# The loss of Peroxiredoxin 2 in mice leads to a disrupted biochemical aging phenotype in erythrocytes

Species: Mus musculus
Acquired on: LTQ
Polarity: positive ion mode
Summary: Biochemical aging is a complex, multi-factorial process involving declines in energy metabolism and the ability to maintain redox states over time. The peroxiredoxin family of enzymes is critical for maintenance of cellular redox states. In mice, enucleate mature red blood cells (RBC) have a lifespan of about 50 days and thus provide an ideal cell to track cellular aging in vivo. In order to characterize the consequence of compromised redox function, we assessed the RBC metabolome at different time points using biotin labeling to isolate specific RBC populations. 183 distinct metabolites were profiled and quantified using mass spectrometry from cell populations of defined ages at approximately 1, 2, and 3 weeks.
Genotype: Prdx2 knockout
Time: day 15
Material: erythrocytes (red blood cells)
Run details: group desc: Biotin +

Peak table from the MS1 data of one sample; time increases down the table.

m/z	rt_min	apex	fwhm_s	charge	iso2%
849.4	6.03	9.7e3	3	-	-
864.2	6.03	9.1e3	4	-	-
512.2	6.04	5.7e4	2	1	-
835.7	6.04	3.8e4	2	-	-
754.5	6.04	1.1e4	3	-	-
321.2	6.04	9.1e3	3	-	-
364.4	6.05	5.7e4	3	-	-
530.1	6.05	2.2e4	4	-	-
874.8	6.05	1.8e4	3	-	-
998.8	6.05	1.6e4	3	1	-
550.8	6.05	9.0e3	2	-	-
841.5	6.05	8.7e3	2	-	-
130.2	6.05	4.4e4	6	-	-
828.1	6.05	3.3e4	5	-	-
148.3	6.05	2.5e4	3	-	-
541.6	6.05	1.7e4	3	-	-
529.4	6.05	1.6e4	3	-	-
145.1	6.05	1.2e4	7	-	-
663.5	6.05	1.0e4	4	-	-
851.6	6.05	8.6e3	2	-	-
465.7	6.05	7.8e3	2	-	-
681.8	6.06	3.9e4	3	-	-
509.5	6.06	1.7e4	5	-	-
677.7	6.06	1.6e4	2	-	-
348.2	6.06	1.5e4	8	-	-
261.2	6.06	1.4e4	7	-	-
683.2	6.06	1.2e4	3	-	-
215.4	6.06	1.1e4	2	-	-
349.3	6.06	9.1e3	3	-	-
938.6	6.06	7.2e3	2	-	-
661.9	6.07	3.4e4	3	-	-
720.5	6.07	3.3e4	3	-	-
671.7	6.07	3.1e4	2	-	-
365.5	6.07	2.4e4	3	-	-
414.2	6.07	2.2e4	4	-	-
209.0	6.07	2.0e4	3	-	-
767.7	6.07	1.3e4	2	-	-
322.3	6.07	1.2e4	2	-	-
765.4	6.07	1.2e4	6	-	-
544.2	6.07	9.4e3	3	-	-
